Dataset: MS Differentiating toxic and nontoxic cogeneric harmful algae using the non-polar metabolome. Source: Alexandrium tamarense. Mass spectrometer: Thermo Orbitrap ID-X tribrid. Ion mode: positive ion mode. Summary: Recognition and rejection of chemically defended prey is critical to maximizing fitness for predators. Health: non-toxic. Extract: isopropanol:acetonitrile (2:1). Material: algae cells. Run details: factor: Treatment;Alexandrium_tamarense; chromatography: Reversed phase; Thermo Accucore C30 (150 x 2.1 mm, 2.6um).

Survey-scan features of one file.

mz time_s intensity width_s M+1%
797.518 226 2.2e6 3 47
717.526 226 6.0e5 4 43
820.593 226 4.3e5 3 -
922.677 226 7.8e5 4 57
792.563 227 3.5e6 4 51
633.449 227 1.3e6 2 38
859.649 227 1.2e6 10 -
937.586 227 8.4e5 3 55
656.525 227 7.4e5 3 46
636.520 227 6.2e5 3 -
788.604 227 1.5e6 3 59
834.564 227 1.1e6 3 -
1075.639 227 9.9e5 2 38
842.651 227 9.4e5 4 -
838.559 228 5.8e5 3 -
1622.182 229 2.2e6 8 -
670.508 229 8.3e5 3 -
1624.188 229 1.5e6 6 -
687.534 230 1.3e6 6 -
1850.921 230 6.4e5 8 -
738.529 230 5.6e5 3 -
692.531 231 1.7e6 6 46
808.098 231 1.1e6 6 -
795.191 231 1.0e6 6 -
1611.692 231 7.7e5 6 174
200.277 231 7.1e5 7 -
173.448 231 2.7e6 7 -
794.202 231 2.0e6 6 -
807.084 231 1.8e6 6 -
1605.215 232 2.1e6 5 -
1613.197 232 6.0e5 5 -
1623.185 232 2.1e6 7 -
1500.169 232 1.3e6 2 81
200.276 232 7.8e5 7 -
800.454 232 6.3e5 6 -
764.544 233 2.7e6 4 -
1609.185 233 2.0e6 6 119
738.529 233 4.8e5 3 -
1481.069 234 2.5e6 3 114
446.420 234 7.2e5 3 -
744.599 234 6.3e5 3 -
939.512 234 1.6e6 3 51
728.568 234 1.5e6 3 51
768.578 234 1.2e6 3 52
928.636 234 1.0e6 3 -
718.547 234 9.5e5 3 52
1545.099 234 8.5e5 3 106
745.502 235 3.3e6 4 38
173.449 235 1.4e6 3 -
937.569 235 4.7e5 5 -
683.464 235 4.7e5 2 -
726.531 236 9.8e5 4 46
768.562 236 2.1e6 4 49
767.484 236 1.7e6 3 29
790.560 236 9.7e5 4 -
588.499 236 8.4e5 4 -
940.687 236 7.9e5 8 -
1507.022 236 6.8e5 2 -
1626.128 236 5.6e5 2 -
858.646 237 1.4e6 6 65
1579.067 237 1.1e6 4 102
618.476 237 1.0e6 4 -
570.488 237 4.0e5 2 -
726.588 237 1.7e6 4 54
706.541 237 6.6e5 4 59
872.604 237 6.5e5 7 -
862.604 238 2.7e6 4 57
1651.112 238 2.0e6 4 104
1656.067 238 7.2e5 4 121
904.651 238 4.9e5 4 61
844.593 238 4.8e5 4 -
924.693 238 1.5e6 4 53
987.602 238 1.5e6 4 51
391.284 238 1.2e6 12 -
802.583 238 1.0e6 3 74
922.677 238 5.6e5 4 70
772.573 239 1.1e6 7 48
953.563 239 8.1e5 6 71
774.550 239 6.2e5 4 -
919.558 239 5.4e5 6 52
422.436 239 4.6e5 3 -
516.462 239 4.3e5 4 40
644.492 239 4.2e5 5 57
794.578 239 7.9e5 4 64
861.510 239 7.1e5 5 -
734.557 239 3.9e5 4 -
498.536 240 1.3e6 4 -
562.504 240 6.8e5 4 40
1241.985 240 5.7e5 3 63
786.588 241 3.5e6 5 60
470.504 241 3.2e6 5 26
469.484 241 1.8e6 6 29
522.597 241 1.5e6 4 33
941.527 241 1.5e6 4 77
815.724 241 1.2e6 6 51
936.991 241 9.3e5 3 67
1365.966 241 6.5e5 3 80
540.583 241 4.6e5 4 25
951.006 241 4.0e5 2 -
860.588 241 2.4e6 4 52
